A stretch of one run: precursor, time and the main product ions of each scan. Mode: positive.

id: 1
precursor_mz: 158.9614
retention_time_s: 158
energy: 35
mz: [97.001,117.011,114.957,107.057,118.094,128.976,101.050]
intensity: [100,39,18,11,10,8,3]

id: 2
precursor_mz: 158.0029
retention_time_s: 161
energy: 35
mz: [116.999,107.039,114.104]
intensity: [100,30,1]

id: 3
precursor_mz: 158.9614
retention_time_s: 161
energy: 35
mz: [97.041,117.065,114.947,107.123,118.004,129.073,101.066]
intensity: [100,44,20,13,8,8,3]

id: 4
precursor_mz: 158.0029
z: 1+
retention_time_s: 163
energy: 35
mz: [117.011,107.039,114.099]
intensity: [100,28,1]

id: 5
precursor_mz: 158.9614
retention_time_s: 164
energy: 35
mz: [97.051,116.994,114.989,107.064,118.003,128.977,100.966]
intensity: [100,40,19,12,9,8,3]

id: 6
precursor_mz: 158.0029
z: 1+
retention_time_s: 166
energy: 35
mz: [117.016,107.058,114.094]
intensity: [100,31,1]

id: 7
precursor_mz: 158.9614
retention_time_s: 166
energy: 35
mz: [97.061,117.015,114.948,107.101,118.001,129.080,101.038]
intensity: [100,36,18,11,9,7,3]

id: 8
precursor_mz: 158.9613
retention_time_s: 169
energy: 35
mz: [97.021,117.036,115.017,107.056,118.015,128.998,101.024]
intensity: [100,38,17,11,8,7,3]

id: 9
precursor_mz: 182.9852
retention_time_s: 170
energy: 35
mz: [142.011,138.988,159.849,165.194]
intensity: [100,5,2,1]

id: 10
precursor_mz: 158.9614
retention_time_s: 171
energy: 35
mz: [97.020,117.041,115.095,107.069,129.076,118.019,101.037]
intensity: [100,34,18,9,9,8,3]

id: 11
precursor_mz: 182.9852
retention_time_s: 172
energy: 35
mz: [141.959,138.991,165.121]
intensity: [100,5,2]

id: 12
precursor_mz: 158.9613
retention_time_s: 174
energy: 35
mz: [97.041,117.034,114.976,118.023,128.995,107.087,100.967]
intensity: [100,25,20,10,8,7,3]

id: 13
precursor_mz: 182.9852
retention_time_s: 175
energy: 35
mz: [141.992,139.044,159.797,165.190]
intensity: [100,5,2,1]

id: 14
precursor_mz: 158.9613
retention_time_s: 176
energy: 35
mz: [97.058,117.070,115.020,107.045,128.998,118.006,100.963]
intensity: [100,33,20,10,8,7,3]

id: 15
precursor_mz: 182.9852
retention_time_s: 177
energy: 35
mz: [142.011,139.119,165.187,159.813,123.107]
intensity: [100,6,2,2,1]

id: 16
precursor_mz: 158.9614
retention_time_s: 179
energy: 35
mz: [97.048,117.045,115.016,129.070,118.024,107.004,101.017]
intensity: [100,32,19,9,9,9,3]

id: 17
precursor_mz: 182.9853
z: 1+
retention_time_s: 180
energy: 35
mz: [142.068,139.089,159.865,165.088]
intensity: [100,5,2,1]

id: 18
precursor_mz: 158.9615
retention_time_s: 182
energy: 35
mz: [97.005,116.991,114.992,128.983,118.067,106.993,100.944,114.129]
intensity: [100,20,19,9,8,6,3,1]

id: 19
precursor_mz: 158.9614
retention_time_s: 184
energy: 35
mz: [97.026,116.990,115.106,118.023,107.058,128.960,100.985]
intensity: [100,28,18,9,9,8,3]

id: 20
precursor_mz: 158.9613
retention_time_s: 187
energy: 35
mz: [97.032,117.033,114.945,118.043,129.004,107.024,101.082]
intensity: [100,30,19,9,9,9,3]

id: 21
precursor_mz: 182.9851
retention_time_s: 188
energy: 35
mz: [141.997,139.151,159.886,165.168,123.155]
intensity: [100,4,2,1,1]

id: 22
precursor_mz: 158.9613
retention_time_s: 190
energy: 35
mz: [97.007,114.971,117.018,118.018,128.977,106.999,100.977,108.092]
intensity: [100,20,19,10,8,6,4,1]

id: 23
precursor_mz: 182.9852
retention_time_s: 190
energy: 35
mz: [141.952,139.011,165.135]
intensity: [100,5,1]

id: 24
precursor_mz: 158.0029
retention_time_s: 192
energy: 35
mz: [117.024,107.035,114.035]
intensity: [100,30,2]

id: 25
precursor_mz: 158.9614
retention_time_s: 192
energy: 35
mz: [97.043,115.010,117.016,118.031,128.992,107.027,114.142]
intensity: [100,18,17,10,9,5,2]

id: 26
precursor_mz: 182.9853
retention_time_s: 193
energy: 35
mz: [141.990,139.074,123.106,165.051,159.991]
intensity: [100,4,2,1,1]

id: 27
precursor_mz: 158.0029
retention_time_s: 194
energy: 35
mz: [117.045,107.040]
intensity: [100,30]

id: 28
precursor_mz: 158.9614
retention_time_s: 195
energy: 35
mz: [97.048,117.040,115.016,107.050,118.104,129.024,100.944]
intensity: [100,36,20,10,9,8,3]

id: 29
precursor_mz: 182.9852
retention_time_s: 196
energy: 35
mz: [141.996,139.010,159.997,165.105]
intensity: [100,5,2,1]

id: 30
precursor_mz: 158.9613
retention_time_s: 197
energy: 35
mz: [97.000,116.989,115.005,118.016,128.965,107.039,101.093]
intensity: [100,24,19,8,8,7,3]

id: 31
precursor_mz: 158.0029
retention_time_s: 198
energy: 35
mz: [117.030,107.037,114.036]
intensity: [100,31,1]

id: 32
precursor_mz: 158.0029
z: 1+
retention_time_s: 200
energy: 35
mz: [117.013,107.010,114.069]
intensity: [100,32,1]

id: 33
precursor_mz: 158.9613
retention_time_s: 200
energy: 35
mz: [97.030,117.015,115.014,118.045,129.078,107.117,101.042,114.020,108.032]
intensity: [100,21,18,10,9,7,3,1,1]

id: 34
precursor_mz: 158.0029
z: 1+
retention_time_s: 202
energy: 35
mz: [117.064,107.049,114.122]
intensity: [100,29,1]

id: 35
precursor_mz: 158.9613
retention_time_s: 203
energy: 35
mz: [97.053,117.063,114.999,118.011,129.045,107.023,100.986]
intensity: [100,25,18,10,8,7,4]

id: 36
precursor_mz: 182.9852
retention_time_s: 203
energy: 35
mz: [142.002,139.071]
intensity: [100,5]

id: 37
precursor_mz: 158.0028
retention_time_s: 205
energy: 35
mz: [117.010,107.064,114.033]
intensity: [100,29,1]

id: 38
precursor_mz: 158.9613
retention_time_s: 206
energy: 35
mz: [97.035,117.025,115.092,118.019,107.103,128.961,101.106]
intensity: [100,25,20,9,8,8,3]

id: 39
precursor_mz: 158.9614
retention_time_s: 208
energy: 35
mz: [97.036,114.910,117.038,118.007,128.975,107.027,101.028,108.053]
intensity: [100,20,17,9,9,6,3,1]

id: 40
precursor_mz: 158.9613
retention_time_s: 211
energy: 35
mz: [97.050,116.995,115.070,118.059,129.021,107.119,101.108,108.083]
intensity: [100,19,18,11,8,5,3,1]

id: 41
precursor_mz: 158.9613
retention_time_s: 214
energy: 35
mz: [97.021,115.085,116.985,118.044,129.017,107.049,101.000,113.996]
intensity: [100,20,15,10,8,5,3,1]

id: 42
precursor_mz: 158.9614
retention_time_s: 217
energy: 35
mz: [97.037,115.005,117.022,118.066,128.962,107.010,100.895]
intensity: [100,18,14,9,8,4,3]

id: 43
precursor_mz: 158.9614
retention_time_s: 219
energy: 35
mz: [97.036,117.012,115.037,118.035,129.032,107.068,101.076,114.095]
intensity: [100,18,18,9,8,6,3,2]

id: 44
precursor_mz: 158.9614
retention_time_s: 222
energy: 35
mz: [97.050,115.032,117.021,118.045,128.969,107.114,101.004]
intensity: [100,19,17,11,8,5,4]

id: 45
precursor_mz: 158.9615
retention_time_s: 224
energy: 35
mz: [97.093,114.993,117.025,118.050,129.016,107.019,101.089,130.915]
intensity: [100,20,15,11,9,5,2,1]

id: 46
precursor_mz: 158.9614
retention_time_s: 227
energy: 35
mz: [97.049,117.022,115.055,118.046,129.005,107.068,101.086]
intensity: [100,21,18,10,8,7,3]

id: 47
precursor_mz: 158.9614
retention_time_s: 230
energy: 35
mz: [97.073,117.037,114.914,118.061,128.997,107.055,100.972,141.044,108.123]
intensity: [100,23,21,12,9,7,2,1,1]

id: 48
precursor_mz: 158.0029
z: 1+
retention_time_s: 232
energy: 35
mz: [117.036,107.065,114.105]
intensity: [100,32,1]

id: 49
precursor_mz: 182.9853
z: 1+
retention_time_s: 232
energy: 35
mz: [142.001,139.111,159.811]
intensity: [100,5,2]

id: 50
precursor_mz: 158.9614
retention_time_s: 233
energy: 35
mz: [97.047,117.029,115.026,118.099,129.094,107.059,101.103,114.059]
intensity: [100,20,19,10,9,6,3,1]

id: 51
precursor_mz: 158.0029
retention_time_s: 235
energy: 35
mz: [117.042,107.059,114.189]
intensity: [100,31,1]

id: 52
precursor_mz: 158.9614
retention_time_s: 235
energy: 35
mz: [97.046,115.116,116.988,118.021,129.055,107.117,101.023]
intensity: [100,16,13,11,8,4,3]

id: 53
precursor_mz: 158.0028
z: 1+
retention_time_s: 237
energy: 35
mz: [117.037,107.057,114.111]
intensity: [100,30,1]

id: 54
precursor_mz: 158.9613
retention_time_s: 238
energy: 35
mz: [97.034,115.130,117.020,118.027,129.079,107.022,101.057,114.133,141.158]
intensity: [100,18,15,11,8,5,3,2,2]

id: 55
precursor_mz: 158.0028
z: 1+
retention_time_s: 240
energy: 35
mz: [116.998,107.068,114.007]
intensity: [100,31,1]

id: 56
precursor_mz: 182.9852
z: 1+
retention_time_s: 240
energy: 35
mz: [142.024,139.038,159.860,123.114]
intensity: [100,5,2,1]

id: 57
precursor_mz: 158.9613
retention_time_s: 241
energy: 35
mz: [97.010,115.039,117.015,118.046,128.997,107.068,101.055,114.150]
intensity: [100,17,15,9,8,5,3,1]

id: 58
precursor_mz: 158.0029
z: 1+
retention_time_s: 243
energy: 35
mz: [117.042,107.036,114.016]
intensity: [100,31,1]

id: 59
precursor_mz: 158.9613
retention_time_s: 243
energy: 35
mz: [97.018,114.919,117.031,118.028,128.973,106.998,101.027]
intensity: [100,18,12,9,7,4,3]

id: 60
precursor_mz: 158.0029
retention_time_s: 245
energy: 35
mz: [117.009,107.020,114.065]
intensity: [100,27,1]

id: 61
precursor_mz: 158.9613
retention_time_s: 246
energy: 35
mz: [97.047,115.087,116.997,118.032,129.074,107.017,108.076]
intensity: [100,18,13,10,9,4,1]

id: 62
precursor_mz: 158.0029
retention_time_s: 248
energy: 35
mz: [117.050,107.062,114.091]
intensity: [100,29,1]

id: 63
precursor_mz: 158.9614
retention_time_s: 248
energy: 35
mz: [97.000,115.077,116.997,117.976,129.046,107.068,100.975]
intensity: [100,18,17,10,8,6,3]

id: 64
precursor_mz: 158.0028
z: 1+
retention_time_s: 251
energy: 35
mz: [117.043,107.015,114.133]
intensity: [100,33,2]

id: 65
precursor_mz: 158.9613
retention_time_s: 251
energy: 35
mz: [96.998,115.069,118.023,117.006,129.002,107.025,101.055,113.128,141.159,72.096]
intensity: [100,18,11,11,9,4,3,1,1,1]

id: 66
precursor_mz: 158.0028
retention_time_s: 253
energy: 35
mz: [117.041,107.063]
intensity: [100,31]

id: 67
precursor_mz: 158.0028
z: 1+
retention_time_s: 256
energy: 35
mz: [117.045,107.073,114.131]
intensity: [100,31,1]

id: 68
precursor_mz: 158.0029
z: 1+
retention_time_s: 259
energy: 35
mz: [117.019,107.051,114.012]
intensity: [100,31,2]

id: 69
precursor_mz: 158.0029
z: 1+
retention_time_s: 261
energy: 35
mz: [116.986,107.032,114.003]
intensity: [100,30,2]

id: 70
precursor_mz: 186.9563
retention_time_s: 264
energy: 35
mz: [145.945,114.967,142.992,125.087,97.037,163.862,129.036,88.118,136.093,169.195]
intensity: [100,29,24,22,15,10,10,2,2,1]

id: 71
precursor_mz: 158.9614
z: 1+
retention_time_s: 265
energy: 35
mz: [97.057,115.105,118.105,129.048,117.094,101.057,107.025,141.151]
intensity: [100,20,9,9,6,3,2,1]

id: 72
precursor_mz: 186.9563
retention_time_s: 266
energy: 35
mz: [145.967,115.018,125.033,142.897,97.033,163.981,128.954,135.986,168.979,140.998]
intensity: [100,31,25,23,17,10,9,2,2,1]

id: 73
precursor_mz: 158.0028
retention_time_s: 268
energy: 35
mz: [116.998,107.026,114.031]
intensity: [100,30,2]

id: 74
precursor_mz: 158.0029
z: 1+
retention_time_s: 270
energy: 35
mz: [116.978,107.038,112.125,114.126]
intensity: [100,30,1,1]

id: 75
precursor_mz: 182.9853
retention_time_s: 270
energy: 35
mz: [141.986,139.000,165.055]
intensity: [100,5,2]

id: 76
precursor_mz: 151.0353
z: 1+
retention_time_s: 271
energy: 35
mz: [110.059,111.055,127.907,133.064,106.028,108.059]
intensity: [100,8,6,2,2,1]

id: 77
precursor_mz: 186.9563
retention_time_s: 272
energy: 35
mz: [145.934,114.982,125.013,142.917,97.042,163.894,129.008,155.023,128.136,99.074]
intensity: [100,29,25,24,16,10,9,7,7,6]

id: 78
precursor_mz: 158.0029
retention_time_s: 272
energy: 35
mz: [117.036,107.058,112.103,130.020,114.119]
intensity: [100,29,24,2,2]

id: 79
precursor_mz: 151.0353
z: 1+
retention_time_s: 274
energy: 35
mz: [110.052,111.046,127.896,106.130]
intensity: [100,7,7,1]

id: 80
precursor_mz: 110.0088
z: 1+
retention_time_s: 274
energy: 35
mz: [66.115,89.544,82.100,98.376,69.083,87.495]
intensity: [100,94,40,32,13,1]

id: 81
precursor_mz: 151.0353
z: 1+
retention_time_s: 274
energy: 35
mz: [112.091,129.973,109.079,132.165,140.819,129.120]
intensity: [100,7,4,4,2,2]

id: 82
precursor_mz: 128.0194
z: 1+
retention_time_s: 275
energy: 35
mz: [110.053,84.101,100.100,107.035,87.069,82.092]
intensity: [100,15,6,2,2,1]

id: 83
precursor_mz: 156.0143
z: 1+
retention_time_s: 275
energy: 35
mz: [110.025,127.997,115.146]
intensity: [100,7,1]

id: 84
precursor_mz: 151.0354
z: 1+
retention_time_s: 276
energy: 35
mz: [110.025,111.077,127.923]
intensity: [100,8,6]

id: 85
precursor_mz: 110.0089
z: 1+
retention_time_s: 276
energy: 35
mz: [66.113,89.620,82.101,98.446,69.090]
intensity: [100,61,46,22,15]

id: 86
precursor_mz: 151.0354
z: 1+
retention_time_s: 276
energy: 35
mz: [112.111,129.916,109.077,132.164,140.870,110.069]
intensity: [100,6,5,3,3,2]

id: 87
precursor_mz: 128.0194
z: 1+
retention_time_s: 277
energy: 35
mz: [110.081,84.121,100.136]
intensity: [100,12,5]

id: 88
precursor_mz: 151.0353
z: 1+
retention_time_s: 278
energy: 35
mz: [110.093,111.071,127.919,106.018,108.003]
intensity: [100,9,6,2,1]

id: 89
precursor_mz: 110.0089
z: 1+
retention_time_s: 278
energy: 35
mz: [66.110,89.557,82.101,98.439,69.080]
intensity: [100,75,42,28,16]

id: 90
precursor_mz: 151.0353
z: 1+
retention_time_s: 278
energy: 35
mz: [112.102,109.065,130.155,132.100,110.134,141.016]
intensity: [100,5,5,4,3,2]

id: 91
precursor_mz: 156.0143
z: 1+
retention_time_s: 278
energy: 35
mz: [110.049,127.933,112.090]
intensity: [100,6,2]

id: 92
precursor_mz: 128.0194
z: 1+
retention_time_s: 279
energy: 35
mz: [110.077,84.101,100.085,87.075,106.933]
intensity: [100,11,4,1,1]

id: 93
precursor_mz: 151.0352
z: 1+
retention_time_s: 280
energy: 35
mz: [110.075,111.076,127.871,106.028,108.059]
intensity: [100,7,6,3,2]

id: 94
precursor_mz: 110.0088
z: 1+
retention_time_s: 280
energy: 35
mz: [82.083,69.100,97.914,99.958]
intensity: [100,29,19,2]

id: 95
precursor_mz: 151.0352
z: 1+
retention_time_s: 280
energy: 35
mz: [112.040,111.108,109.033,129.952,132.069,140.936,108.075,135.159]
intensity: [100,15,7,5,5,3,1,1]

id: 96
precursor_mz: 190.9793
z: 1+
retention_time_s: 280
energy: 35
mz: [150.167]
intensity: [100]

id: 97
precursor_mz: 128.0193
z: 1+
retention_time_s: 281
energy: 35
mz: [110.025,84.095,100.110,87.056,107.022]
intensity: [100,13,5,2,1]

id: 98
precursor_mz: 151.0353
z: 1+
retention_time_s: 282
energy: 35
mz: [110.085,111.076,127.943,106.116,108.052]
intensity: [100,10,7,5,3]

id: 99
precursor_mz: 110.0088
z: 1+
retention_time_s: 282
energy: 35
mz: [82.103,69.068,99.935]
intensity: [100,34,3]

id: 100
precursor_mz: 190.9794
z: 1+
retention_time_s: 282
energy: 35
mz: [149.973,167.865]
intensity: [100,1]

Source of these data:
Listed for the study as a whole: Physcomitrium patens, blank sample
MS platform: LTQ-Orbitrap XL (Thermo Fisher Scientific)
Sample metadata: treatment: control; tissue: gametophore; strain: Gransden; organism: Physcomitrium patens
Dataset: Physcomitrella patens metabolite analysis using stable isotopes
